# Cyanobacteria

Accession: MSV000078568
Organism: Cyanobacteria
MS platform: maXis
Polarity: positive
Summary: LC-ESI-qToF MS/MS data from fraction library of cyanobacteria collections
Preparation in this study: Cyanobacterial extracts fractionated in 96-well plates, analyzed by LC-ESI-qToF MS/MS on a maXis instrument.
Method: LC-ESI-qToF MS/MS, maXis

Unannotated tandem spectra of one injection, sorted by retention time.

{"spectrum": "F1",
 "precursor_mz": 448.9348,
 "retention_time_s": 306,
 "msms": [[448.9361,100.0],[412.9605,60.7],[446.9406,57.1],[414.9577,48.2],[410.9620,24.4],[183.9985,23.4],[411.9665,18.8],[353.0071,16.7],[339.0053,15.9],[317.0292,14.4],[140.0549,11.7],[411.0678,11.4],[388.9754,11.2],[221.9946,11.1],[354.9962,10.6],[341.0092,9.0],[150.0359,8.5],[390.9803,8.4],[413.9659,8.4],[142.0475,8.2],[257.9478,8.2],[319.0207,8.1],[374.9859,7.9],[340.0160,7.1],[392.9766,6.8],[122.0987,6.7],[408.9490,6.6],[422.1832,6.6]]}

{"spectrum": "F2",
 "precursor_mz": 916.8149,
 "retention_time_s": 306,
 "msms": [[452.9010,100.0],[292.9479,96.2],[290.9543,71.8],[281.0517,70.3],[490.8714,61.7],[916.8243,57.9],[245.0744,55.5],[380.9462,53.1],[283.0515,52.1],[416.9253,50.2],[319.0184,47.9],[414.9274,45.0],[914.8393,42.6],[378.9458,41.6],[317.0356,41.1],[255.9553,39.2],[454.9022,37.3],[417.9285,35.9],[488.8798,29.7],[246.0728,29.2],[789.9916,29.2],[418.9184,28.7],[913.8386,28.7],[183.9948,28.2],[344.9717,28.2],[410.9518,28.2],[434.9449,28.2],[285.0406,27.8]]}

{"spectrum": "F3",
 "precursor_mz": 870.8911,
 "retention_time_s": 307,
 "msms": [[448.9369,100.0],[446.9381,96.4],[450.9336,29.5],[447.9422,20.4],[339.0117,19.0],[410.9664,15.2],[449.9384,14.1],[340.0160,13.7],[317.0298,12.6],[412.9574,11.0],[451.9253,10.4],[414.9537,10.2],[219.9748,9.7],[374.9841,9.4],[185.9935,5.9],[255.9549,5.9],[442.2934,5.7],[413.0589,5.3],[341.0046,5.3],[183.9968,5.0],[352.9999,5.0],[257.9481,5.0],[354.9984,4.5],[441.3000,4.4],[87.8668,4.3],[168.9940,4.3],[223.9875,4.3],[356.0080,4.3]]}

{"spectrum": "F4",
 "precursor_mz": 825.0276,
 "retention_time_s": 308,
 "msms": [[397.0869,100.0],[399.0839,85.8],[398.0909,40.0],[400.0841,16.5],[401.0833,10.5],[361.1096,8.3],[363.1064,6.3],[285.1055,5.7],[448.9331,5.4],[450.9344,5.1],[402.0839,4.5]]}

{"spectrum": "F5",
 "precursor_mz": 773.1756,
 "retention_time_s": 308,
 "msms": [[397.0866,100.0],[399.0849,63.3],[398.0929,32.7],[401.0803,17.8],[400.0899,16.9],[363.1041,12.0],[361.1152,8.1],[285.1047,6.7],[362.1132,6.3],[399.1836,4.3]]}

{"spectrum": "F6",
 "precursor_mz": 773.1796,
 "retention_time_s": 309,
 "msms": [[397.0877,100.0],[399.0851,85.1],[398.0890,20.8],[400.0875,20.4],[361.1116,11.1],[401.0824,10.7],[285.1054,5.0],[363.1076,4.7]]}

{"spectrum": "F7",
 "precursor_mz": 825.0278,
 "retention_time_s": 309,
 "msms": [[397.0871,100.0],[399.0849,87.7],[398.0909,31.0],[400.0894,30.7],[401.0801,27.6],[361.1148,18.7],[363.1092,11.1],[446.0287,8.5],[447.0274,8.0],[117.0152,6.9],[285.1043,6.9],[208.1319,6.8],[362.1142,6.7],[402.0937,6.2],[410.9718,6.1],[288.1505,5.5],[376.8781,5.4],[286.1096,5.3],[341.0112,5.3],[416.1038,5.3],[198.1029,5.2],[364.1148,5.2],[399.0302,5.1],[183.0547,5.0],[140.0525,4.9],[458.1651,4.9],[449.2078,4.8],[785.0012,4.8]]}

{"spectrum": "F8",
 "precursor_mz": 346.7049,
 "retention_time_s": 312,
 "msms": [[346.7062,100.0],[242.1185,12.1],[244.1161,7.7],[265.1649,7.3],[344.2311,7.0],[310.1397,6.9],[262.1336,6.5],[274.1918,6.4],[227.1028,6.3],[256.1367,6.3],[273.1723,6.3],[175.0920,6.2],[276.1859,6.0],[232.1393,5.9],[226.1082,5.8],[223.1075,5.7],[275.1351,5.6],[166.0882,5.3],[331.1276,5.3],[199.0846,5.0],[197.0958,4.9],[250.1168,4.9],[290.1303,4.9],[252.1353,4.7],[266.8626,4.7],[114.1014,4.6],[303.6720,4.6],[195.0002,4.5]]}

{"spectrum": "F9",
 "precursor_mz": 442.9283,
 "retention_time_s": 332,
 "msms": [[181.0436,100.0],[217.0210,76.2],[199.9944,61.5],[219.0155,61.0],[440.9352,49.4],[442.9316,32.1],[200.9960,31.8],[409.0449,29.2],[140.0516,28.7],[411.0725,24.4],[254.9887,22.4],[441.0682,21.9],[252.9947,21.5],[256.9912,21.2],[201.9933,18.8],[407.0529,18.5],[154.0690,17.6],[124.9732,16.1],[218.0246,14.4],[221.0060,14.0],[368.9841,12.8],[182.0464,12.5],[441.3064,12.3],[410.0403,9.9],[155.0736,9.4],[314.9567,9.4],[315.1907,9.2],[157.0746,9.1]]}

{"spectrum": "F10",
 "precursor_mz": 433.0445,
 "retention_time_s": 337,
 "msms": [[395.0714,100.0],[397.0689,95.3],[396.0780,26.4],[140.0529,16.6],[142.0475,16.0],[433.0481,13.3],[399.0679,12.2],[398.0703,11.1],[263.1202,9.5],[226.9509,7.8],[321.0764,7.4],[216.0853,6.6],[187.1407,6.5],[395.1269,6.2],[99.0165,5.8],[348.1786,5.8],[383.3738,5.8],[153.0576,5.6],[137.0259,5.5],[151.0966,5.0],[214.0626,5.0],[302.9579,5.0],[413.0322,5.0],[96.0798,4.9],[431.2838,4.9],[107.9676,4.8],[281.0227,4.8],[393.0990,4.8]]}

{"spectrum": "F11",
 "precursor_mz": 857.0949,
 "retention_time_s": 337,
 "msms": [[431.0482,100.0],[447.0400,98.5],[411.0685,95.3],[449.0410,89.8],[433.0435,78.5],[395.0715,59.7],[397.0691,56.5],[413.0637,38.0],[434.0510,32.5],[448.0461,31.8],[412.0693,31.2],[398.0697,30.3],[399.0695,28.3],[432.0519,25.7],[415.0597,19.3],[396.0705,18.7],[450.0359,14.8],[435.0433,12.7],[179.0610,12.0],[451.0344,11.3],[660.7382,8.7],[266.0406,8.0],[365.0832,7.8],[416.0551,7.8],[222.0000,7.7],[176.0651,7.3],[233.0711,7.3],[285.1119,7.3]]}

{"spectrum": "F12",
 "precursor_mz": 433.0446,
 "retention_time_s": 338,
 "msms": [[395.0732,100.0],[397.0695,86.0],[396.0772,27.3],[398.0708,23.4],[399.0623,23.4],[433.0439,19.2],[431.0495,13.0],[140.0516,11.1],[285.1041,6.5],[142.0537,4.2]]}

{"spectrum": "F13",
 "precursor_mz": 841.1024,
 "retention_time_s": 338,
 "msms": [[433.0464,100.0],[431.0483,85.4],[395.0724,75.5],[397.0696,56.0],[435.0421,27.8],[396.0752,21.0],[432.0507,18.1],[434.0497,17.0],[398.0745,11.0],[263.1213,7.6],[399.0674,7.0],[436.0442,5.4],[285.1018,5.2]]}

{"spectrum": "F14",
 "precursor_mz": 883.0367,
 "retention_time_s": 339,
 "msms": [[437.0090,100.0],[435.0123,91.1],[439.0066,41.5],[325.0415,34.9],[438.0135,24.8],[440.0142,15.9],[327.0423,15.0],[353.0468,12.4],[474.9848,12.3],[472.9884,12.1],[436.0168,11.8],[363.0542,11.0],[470.9950,8.7],[363.0167,8.3],[343.0578,7.9],[326.0510,7.8],[431.0459,7.8],[475.9804,7.6],[263.1208,6.9],[513.2656,6.5],[312.7634,6.2],[345.0560,6.1],[228.1808,6.0],[441.0742,6.0],[449.0433,6.0],[249.9971,5.6],[473.9874,5.6],[361.0197,5.5]]}

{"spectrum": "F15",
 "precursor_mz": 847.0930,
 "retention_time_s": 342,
 "msms": [[433.0468,100.0],[397.0697,79.0],[435.0436,63.4],[395.0705,40.5],[434.0487,29.2],[399.0696,29.1],[431.0480,29.0],[398.0725,21.5],[437.0420,14.6],[436.0460,14.2],[432.0527,13.1],[396.0715,11.8],[400.0665,6.5],[285.1044,6.0],[263.1239,4.2]]}

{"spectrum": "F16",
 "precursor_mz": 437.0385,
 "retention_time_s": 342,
 "msms": [[397.0694,100.0],[399.0651,79.0],[398.0729,46.7],[435.0450,27.9],[400.0697,14.4],[396.0717,12.8],[285.1034,10.5],[211.1258,5.7],[402.0778,5.6],[403.1056,5.2],[255.2321,4.6],[215.1588,4.3],[391.4038,4.3],[141.0550,4.2],[264.1238,4.2],[391.6953,4.2],[421.0223,4.2],[435.2773,4.2],[437.0376,4.2],[434.0482,4.1]]}

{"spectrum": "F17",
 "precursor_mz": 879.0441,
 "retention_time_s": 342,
 "msms": [[435.0117,100.0],[437.0109,89.2],[439.0073,31.5],[472.9868,26.1],[436.0177,20.5],[325.0429,19.7],[327.0423,16.4],[470.9910,15.6],[353.0531,14.4],[263.1191,11.8],[438.0117,10.8],[474.9883,10.6],[140.0498,10.0],[361.0172,8.3],[326.0458,7.2],[395.0823,7.1],[355.0500,6.8],[441.0043,6.8],[348.0484,6.6],[157.9417,6.3],[324.8593,6.3],[343.0495,6.0],[354.0462,5.9],[471.9822,5.9],[437.0954,5.7],[182.0490,5.5],[364.0548,5.4],[149.9270,5.3]]}

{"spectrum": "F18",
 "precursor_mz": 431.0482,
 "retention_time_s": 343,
 "msms": [[395.0733,100.0],[397.0718,53.2],[431.0499,20.3],[396.0749,18.1],[398.0731,6.9],[285.1013,5.4],[140.0533,4.8]]}

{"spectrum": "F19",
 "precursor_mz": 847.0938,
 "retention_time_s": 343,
 "msms": [[433.0458,100.0],[397.0692,85.1],[435.0432,73.4],[395.0698,34.2],[399.0672,29.1],[434.0494,28.1],[436.0454,19.8],[431.0489,19.7],[396.0750,18.4],[398.0708,17.7],[437.0403,11.7],[432.0508,11.3],[285.0998,8.0],[438.0418,7.2],[400.0729,6.0],[263.1204,5.8]]}

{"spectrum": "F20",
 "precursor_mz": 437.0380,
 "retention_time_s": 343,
 "msms": [[397.0682,100.0],[398.0728,58.5],[399.0687,49.5],[435.0415,35.3],[400.0681,27.6],[263.1172,16.7],[285.1051,13.9],[396.0773,11.5],[141.0571,10.8],[371.1641,7.5],[434.0492,7.5],[264.1352,6.1],[229.0715,5.9],[401.0813,5.7],[140.0572,5.6],[423.0933,5.4],[357.8446,5.3],[399.1397,5.3],[261.8340,5.0],[266.1672,5.0],[395.0666,5.0],[434.2834,5.0],[141.9621,4.9],[227.7570,4.5],[287.1142,4.5],[407.2603,4.5],[269.1008,4.4],[381.1830,4.4]]}

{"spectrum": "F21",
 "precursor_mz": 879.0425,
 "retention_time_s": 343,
 "msms": [[435.0102,100.0],[437.0082,89.0],[470.9909,26.0],[439.0069,25.9],[325.0429,22.8],[436.0144,20.3],[472.9874,20.0],[326.0479,15.2],[361.0214,14.1],[263.1217,13.6],[474.9805,13.4],[355.0501,12.5],[353.0576,11.9],[438.0123,11.9],[140.0555,11.3],[363.0558,10.1],[201.9774,9.4],[879.0543,8.2],[473.9899,8.0],[365.0679,7.8],[465.0367,7.8],[284.1341,7.6],[363.0098,6.8],[343.0501,6.7],[181.0461,6.6],[295.9493,6.4],[310.8971,6.4],[130.0872,6.2]]}

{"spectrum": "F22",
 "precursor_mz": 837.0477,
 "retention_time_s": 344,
 "msms": [[431.0496,100.0],[395.0724,65.3],[433.0454,32.1],[432.0510,22.5],[397.0694,12.7],[396.0756,12.2],[263.1182,7.4],[435.0426,5.5],[285.1056,5.3]]}

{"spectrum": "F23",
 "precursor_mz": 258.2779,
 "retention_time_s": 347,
 "msms": [[258.2779,100.0],[207.1698,13.8],[189.1666,12.8],[179.9606,11.7],[153.1291,9.9],[217.0667,8.7],[138.0951,8.5],[231.1457,8.5],[218.0031,8.3],[97.0676,7.5],[139.9230,7.5],[107.0864,7.3],[181.1185,7.0],[182.9418,6.8],[199.1717,6.8],[256.3008,6.8],[109.1019,6.6],[149.1288,6.6],[158.0794,6.6],[239.2246,6.6],[240.2693,6.6],[191.0242,6.3],[200.2010,6.3]]}

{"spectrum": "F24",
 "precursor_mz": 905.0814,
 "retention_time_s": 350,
 "msms": [[463.0392,100.0],[465.0367,72.5],[466.0392,26.8],[467.0305,23.9],[427.0591,18.3],[464.0437,15.3],[245.0114,14.3],[140.0532,13.8],[163.0430,13.8],[468.0396,13.4],[465.0942,12.9],[206.0582,9.0],[157.0824,8.8],[282.9843,8.7],[571.1082,8.5],[277.0695,8.3],[333.9872,7.8],[511.0087,7.6],[761.9980,7.5],[573.0885,7.3],[768.9030,7.3],[439.1616,7.0],[464.9419,7.0],[465.2896,7.0],[467.3138,7.0],[472.7982,7.0],[412.2071,6.8],[681.0636,6.8]]}

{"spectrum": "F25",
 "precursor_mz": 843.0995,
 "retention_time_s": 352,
 "msms": [[433.0462,100.0],[395.0721,79.2],[431.0490,77.9],[397.0695,64.1],[435.0427,37.6],[434.0496,20.4],[432.0528,18.8],[396.0750,18.3],[399.0660,12.2],[398.0723,10.5],[436.0470,8.9],[437.0400,6.2],[285.1036,4.5]]}

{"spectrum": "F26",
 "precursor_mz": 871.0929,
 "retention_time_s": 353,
 "msms": [[395.0733,100.0],[431.0478,100.0],[463.0401,95.7],[465.0374,71.4],[433.0447,64.9],[397.0704,58.9],[435.0400,27.6],[432.0604,19.5],[140.0525,16.6],[466.0399,16.6],[427.0630,14.1],[434.0494,12.9],[398.0746,12.4],[245.0078,10.3],[121.0255,10.2],[396.0811,9.8],[285.0987,8.4],[422.2076,8.0],[464.0406,7.4],[282.9845,7.0],[467.0281,6.8],[191.0268,6.6],[517.1099,6.6],[409.0656,6.5],[411.1033,6.5],[528.3492,6.3],[395.3220,6.1],[869.5888,6.1]]}

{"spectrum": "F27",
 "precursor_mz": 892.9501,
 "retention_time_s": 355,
 "msms": [[431.0482,100.0],[433.0453,88.6],[395.0721,82.9],[397.0697,71.3],[435.0428,26.2],[396.0746,18.5],[434.0477,17.6],[432.0493,17.3],[398.0718,11.1],[399.0674,8.8],[436.0430,4.1],[484.8902,4.0]]}

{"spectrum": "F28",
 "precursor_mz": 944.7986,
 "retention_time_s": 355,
 "msms": [[482.8973,100.0],[484.8948,81.8],[480.9011,40.8],[486.8909,31.9],[446.9207,26.8],[483.8983,26.0],[448.9197,26.0],[410.9420,19.5],[485.8958,17.1],[408.9474,15.4],[412.9434,10.8],[481.9036,10.6],[444.9222,8.0],[488.8897,7.6],[352.9850,6.8],[388.9612,6.4],[445.9238,5.2],[487.8905,5.2],[447.9242,4.8],[411.9425,4.4],[257.9494,4.3]]}

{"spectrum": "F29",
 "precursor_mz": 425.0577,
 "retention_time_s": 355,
 "msms": [[140.0533,100.0],[157.0792,52.0],[183.0571,17.7],[257.9477,17.7],[141.0528,17.2],[425.0559,16.0],[423.0442,12.6],[98.0079,10.3],[391.2784,10.3],[185.0527,10.1],[255.9483,9.8],[382.2559,9.6],[387.9856,9.4],[423.0870,9.4],[407.2747,9.3],[383.1514,9.1],[126.0354,8.8],[252.9731,8.4],[135.0823,8.3],[136.0189,8.1],[408.2566,7.9],[288.9142,7.8],[158.0941,7.6],[207.0994,7.6],[313.2560,7.6],[184.0067,7.4],[392.2874,7.3],[99.0116,7.1]]}

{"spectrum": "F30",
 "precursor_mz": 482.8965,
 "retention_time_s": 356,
 "msms": [[482.8955,100.0],[480.9022,67.7],[446.9200,65.8],[184.0003,55.0],[444.9275,49.9],[448.9174,33.0],[410.9416,29.8],[408.9474,24.2],[445.9232,19.5],[296.9630,17.0],[388.9631,16.8],[481.2561,16.5],[447.9175,15.7],[412.9424,15.2],[317.0101,12.8],[258.9852,12.5],[207.1139,11.8],[257.9494,10.1],[350.9826,9.3],[481.0110,9.3],[408.8966,9.1],[441.0492,8.5],[258.9596,8.3],[450.9167,8.3],[221.9835,8.2],[413.0160,8.2],[371.9526,8.0],[410.4233,8.0]]}

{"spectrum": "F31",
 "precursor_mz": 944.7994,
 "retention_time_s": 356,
 "msms": [[482.8984,100.0],[484.8958,86.6],[480.8984,39.4],[486.8920,36.7],[410.9433,21.6],[408.9474,18.9],[483.9005,18.4],[485.8981,17.3],[448.9193,16.0],[446.9211,14.0],[444.9220,13.3],[412.9439,12.2],[450.9160,6.2],[481.9045,5.8],[487.8914,5.0],[352.9860,4.7],[411.9475,4.3],[315.0110,4.2]]}

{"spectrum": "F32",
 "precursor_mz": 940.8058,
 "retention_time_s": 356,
 "msms": [[482.8991,100.0],[484.8958,54.3],[480.8997,49.0],[446.9203,23.8],[444.9245,22.4],[408.9463,20.6],[486.8948,14.2],[410.9438,13.4],[481.9010,11.6],[483.8993,9.8],[448.9160,8.3],[257.9488,6.4],[412.9400,5.4],[485.9003,5.1],[255.9500,4.4],[352.9844,4.1]]}

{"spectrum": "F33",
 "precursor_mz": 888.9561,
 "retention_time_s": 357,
 "msms": [[431.0499,100.0],[395.0729,74.6],[433.0466,66.0],[397.0691,28.2],[432.0539,14.6],[396.0729,10.8],[435.0392,7.7],[434.0530,6.8],[398.0730,6.3],[447.0471,4.5]]}

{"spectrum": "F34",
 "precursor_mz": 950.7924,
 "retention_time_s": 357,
 "msms": [[484.8955,100.0],[486.8923,95.6],[488.8882,46.1],[482.8989,36.0],[485.8989,28.4],[487.8946,20.9],[448.9194,16.7],[412.9388,16.3],[410.9446,12.6],[483.9010,12.0],[446.9199,11.0],[352.9827,10.9],[451.9150,9.9],[450.9150,9.9],[449.9220,9.0],[480.8980,8.8],[490.8862,8.5],[489.8913,6.7],[354.9796,6.2],[411.9498,6.2],[414.9393,5.7],[223.0034,4.3]]}

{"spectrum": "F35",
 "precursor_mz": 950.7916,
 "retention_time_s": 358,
 "msms": [[484.8947,100.0],[486.8919,79.5],[482.8970,46.7],[488.8898,37.3],[485.8976,24.5],[448.9192,19.2],[450.9158,17.4],[412.9424,16.9],[410.9440,16.3],[487.8946,16.2],[446.9224,14.5],[483.9012,10.4],[490.8846,8.7],[414.9398,8.1],[413.9455,7.3],[352.9872,6.6],[185.9936,6.0],[390.9616,5.9],[480.8962,4.9],[452.9157,4.8],[449.9215,4.8],[317.0089,4.7],[221.9742,4.5]]}

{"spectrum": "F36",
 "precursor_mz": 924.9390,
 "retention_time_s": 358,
 "msms": [[465.0356,100.0],[463.0389,87.7],[922.0112,64.5],[467.0328,36.9],[464.0414,26.9],[466.0367,20.3],[923.0131,15.0],[205.0445,8.5],[468.0349,7.9],[484.8953,7.7],[140.0525,7.2],[245.0085,5.4],[469.0287,4.5],[431.0594,4.3],[195.0335,4.1]]}

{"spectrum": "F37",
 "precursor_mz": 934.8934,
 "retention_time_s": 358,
 "msms": [[480.9002,100.0],[482.8981,62.9],[408.9439,40.7],[446.9189,18.4],[444.9275,15.8],[350.9883,13.0],[435.0072,12.7],[481.9033,12.0],[467.0320,11.4],[484.9046,10.6],[466.0340,10.5],[219.9703,9.6],[323.0254,8.9],[468.0398,8.4],[445.9194,8.3],[409.9527,7.8],[469.0295,7.7],[422.9492,7.3],[410.9402,6.9],[436.9976,6.8],[203.0099,6.5],[478.0190,6.4],[317.0045,6.3],[453.8302,6.3],[234.0809,6.0],[406.7744,5.9],[251.0398,5.8],[121.0277,5.7]]}

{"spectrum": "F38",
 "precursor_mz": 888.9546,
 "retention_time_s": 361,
 "msms": [[431.0473,100.0],[433.0466,87.0],[395.0711,39.6],[397.0663,28.6],[285.1038,26.3],[432.0493,22.8],[435.0435,20.4],[434.0475,18.0],[325.0401,13.0],[286.1056,11.3],[327.0388,10.9],[886.0479,9.0],[885.0298,7.2],[482.8904,7.1],[399.0653,5.4],[480.9061,5.1],[263.1230,4.8],[363.0278,4.6],[437.0333,4.6],[515.3239,4.3],[436.9979,4.2],[264.1241,4.0]]}

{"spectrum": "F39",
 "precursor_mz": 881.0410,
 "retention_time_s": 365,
 "msms": [[325.0429,100.0],[881.0469,59.0],[326.0461,38.7],[437.0042,35.6],[327.0440,33.5],[263.1208,32.4],[353.0436,30.3],[343.0511,27.2],[355.0492,18.6],[328.0393,15.6],[363.0585,15.3],[435.0136,15.3],[439.0107,15.3],[879.0517,13.8],[219.9864,13.2],[214.0036,11.9],[178.1178,10.1],[399.0300,10.1],[329.0340,9.3],[361.0178,8.7],[453.0591,7.7],[126.0401,7.2],[307.0247,7.1],[141.0530,6.9],[229.9817,6.9],[455.0125,6.9],[468.5414,6.9],[203.9975,6.8]]}

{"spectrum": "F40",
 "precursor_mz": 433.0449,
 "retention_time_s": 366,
 "msms": [[433.0463,100.0],[431.0489,74.3],[395.0720,43.8],[397.0697,34.5],[285.1033,21.9],[140.0528,8.9],[396.0738,8.7],[263.1201,6.4],[398.0719,6.3],[399.0652,4.7],[286.1058,3.1]]}

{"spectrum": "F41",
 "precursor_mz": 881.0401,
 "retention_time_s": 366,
 "msms": [[325.0425,100.0],[353.0546,34.4],[327.0406,32.5],[326.0439,28.1],[881.0362,21.6],[435.0057,18.4],[263.1214,15.5],[437.0112,14.5],[363.0169,13.2],[343.0549,12.7],[879.0541,11.6],[328.0417,10.9],[435.0385,9.8],[345.0517,9.2],[363.0583,8.6],[438.0029,8.2],[329.0370,8.1],[335.0612,7.8],[219.9850,7.5],[307.0453,7.4],[140.0579,7.3],[355.0447,7.1],[292.0079,6.9],[419.0645,6.8],[480.0923,6.8],[251.9582,6.6],[455.0141,6.6],[223.7618,6.5]]}

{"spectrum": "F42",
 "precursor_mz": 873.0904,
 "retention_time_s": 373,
 "msms": [[447.0435,100.0],[449.0411,99.8],[413.0643,42.3],[411.0664,36.7],[451.0365,26.3],[450.0439,25.7],[448.0454,24.5],[414.0663,10.6],[415.0621,10.1],[412.0665,8.0],[409.0837,6.6],[453.0323,6.3],[233.0703,4.7],[488.0873,4.7],[179.0600,4.2],[452.0379,4.0]]}

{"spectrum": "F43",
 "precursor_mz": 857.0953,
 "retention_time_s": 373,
 "msms": [[431.0496,100.0],[433.0446,84.7],[435.0402,57.7],[447.0437,45.5],[395.0710,35.4],[432.0432,29.1],[285.1035,27.1],[449.0396,25.7],[434.0428,22.6],[411.0668,21.1],[413.0722,17.0],[448.0482,16.9],[263.1320,15.9],[140.0535,13.9],[451.0352,13.3],[397.0700,11.9],[399.0658,11.9],[396.0675,11.7],[179.0618,10.8],[286.1084,10.3],[450.0461,8.7],[301.1749,7.7],[218.1616,7.4],[236.1040,7.4],[321.0894,7.3],[325.0423,7.3],[289.1140,7.2],[431.2027,6.9]]}

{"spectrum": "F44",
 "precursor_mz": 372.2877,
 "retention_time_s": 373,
 "msms": [[372.2898,100.0],[105.0692,37.2],[302.2076,12.9],[122.0981,11.9],[286.2119,11.9],[288.2398,11.2],[336.6552,10.1],[300.2231,9.6],[172.9835,8.7],[137.1354,8.6],[190.1571,8.6],[105.0979,8.2],[134.1130,8.0],[274.1823,8.0],[313.8694,8.0],[302.2462,7.7],[172.0947,7.5],[287.2204,7.5],[140.0489,7.2],[122.1227,7.0],[183.0648,7.0],[288.9178,7.0],[369.1978,7.0],[233.2016,6.8],[165.1328,6.6],[219.1622,6.6],[284.2044,6.6],[303.2038,6.6]]}

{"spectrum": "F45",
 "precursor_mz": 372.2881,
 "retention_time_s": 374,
 "msms": [[372.2897,100.0],[122.0983,26.9],[105.0708,25.0],[286.2167,19.1],[288.2300,17.5],[190.1577,15.5],[287.2157,12.5],[303.2144,9.0],[103.0534,8.9],[302.2133,8.5],[284.1997,7.9],[289.2373,7.3],[304.2310,7.1],[219.1535,6.1],[294.9231,5.8],[138.1372,5.5],[209.1583,5.4],[370.2198,5.3],[178.0487,5.1],[252.2048,4.7],[300.2486,4.7],[369.2286,4.7],[109.0623,4.6],[177.1469,4.6],[256.1711,4.6],[96.8676,4.4],[106.0735,4.4],[163.1059,4.4]]}

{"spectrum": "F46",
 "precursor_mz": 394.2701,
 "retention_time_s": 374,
 "msms": [[394.2711,100.0],[311.2763,6.4],[141.0577,5.7],[334.9157,5.2],[355.7545,5.2],[227.2078,5.1],[361.1012,4.9],[225.2351,4.6],[352.2533,4.6],[267.1617,4.4],[303.2282,4.4],[261.9242,4.3],[328.9076,4.3]]}

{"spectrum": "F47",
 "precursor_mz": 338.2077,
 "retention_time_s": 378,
 "msms": [[338.2089,100.0],[236.1348,9.7],[212.8676,8.7],[251.2007,8.7],[258.1244,8.7],[283.8658,8.7],[258.2687,8.3],[218.2323,8.1],[268.2266,7.8],[123.1189,7.5],[161.1343,7.5],[296.1994,6.6],[179.0699,6.5]]}

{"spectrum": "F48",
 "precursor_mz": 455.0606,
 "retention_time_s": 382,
 "msms": [[264.1273,100.0],[455.0608,36.3],[374.0989,27.2],[265.1362,21.0],[108.0578,18.8],[140.0551,15.3],[453.0694,15.3],[266.1300,14.5],[376.0973,14.2],[340.1187,13.7],[453.2369,12.2],[341.1211,11.3],[339.1284,10.7],[410.1291,10.7],[155.0611,10.5],[420.1451,9.2],[141.0648,9.0],[185.0583,8.5],[243.1872,8.3],[332.0663,8.2],[377.1033,8.0],[109.0582,7.7],[125.0877,7.7],[183.0611,7.7],[301.0073,7.7],[371.1010,7.5],[390.1963,7.5],[126.0333,7.3]]}

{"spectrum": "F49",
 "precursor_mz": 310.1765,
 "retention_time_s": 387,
 "msms": [[310.1775,100.0],[149.0923,7.8],[257.1595,7.7],[211.1635,7.5],[93.0221,7.1],[272.7961,7.1],[185.0122,6.9],[222.1244,6.8],[205.1023,6.2],[143.0359,6.0],[229.0699,6.0],[282.9644,6.0],[267.0640,5.9],[139.1122,5.6],[145.1862,5.6],[188.9118,5.6],[267.1779,5.6],[183.8612,4.8]]}

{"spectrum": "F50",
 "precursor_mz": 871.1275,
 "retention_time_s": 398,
 "msms": [[445.0649,100.0],[447.0606,87.3],[449.0603,45.3],[299.1200,41.7],[409.0920,32.8],[411.0834,31.4],[446.0733,30.6],[448.0652,22.4],[410.0926,16.4],[154.0664,12.8],[412.0875,12.8],[452.2713,10.0],[450.0618,9.6],[247.0979,8.8],[319.3018,8.5],[413.0845,8.3],[376.1174,7.6],[447.9054,7.3],[573.8326,7.3],[432.0630,7.1],[869.1639,7.1],[140.0525,7.0],[451.0609,7.0],[210.0891,6.8],[275.0823,6.8],[445.2095,6.8],[463.0175,6.8],[762.0317,6.6]]}

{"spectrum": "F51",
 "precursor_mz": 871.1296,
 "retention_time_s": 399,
 "msms": [[447.0601,100.0],[445.0615,64.4],[409.0888,32.3],[449.0560,29.5],[448.0635,22.9],[411.0835,22.3],[299.1196,22.1],[450.0576,17.9],[300.1219,15.3],[446.0652,14.7],[409.1299,8.2],[486.9193,7.9],[576.1516,7.9],[414.0934,7.7],[761.7072,7.6],[545.3798,7.3],[362.9338,7.0],[373.1203,7.0],[328.9363,6.8],[826.3397,6.7],[451.0681,6.4],[663.2266,6.4],[250.0946,6.2],[288.9211,6.2],[408.9810,6.2],[227.0787,6.1],[277.1379,6.1],[797.2449,6.1]]}
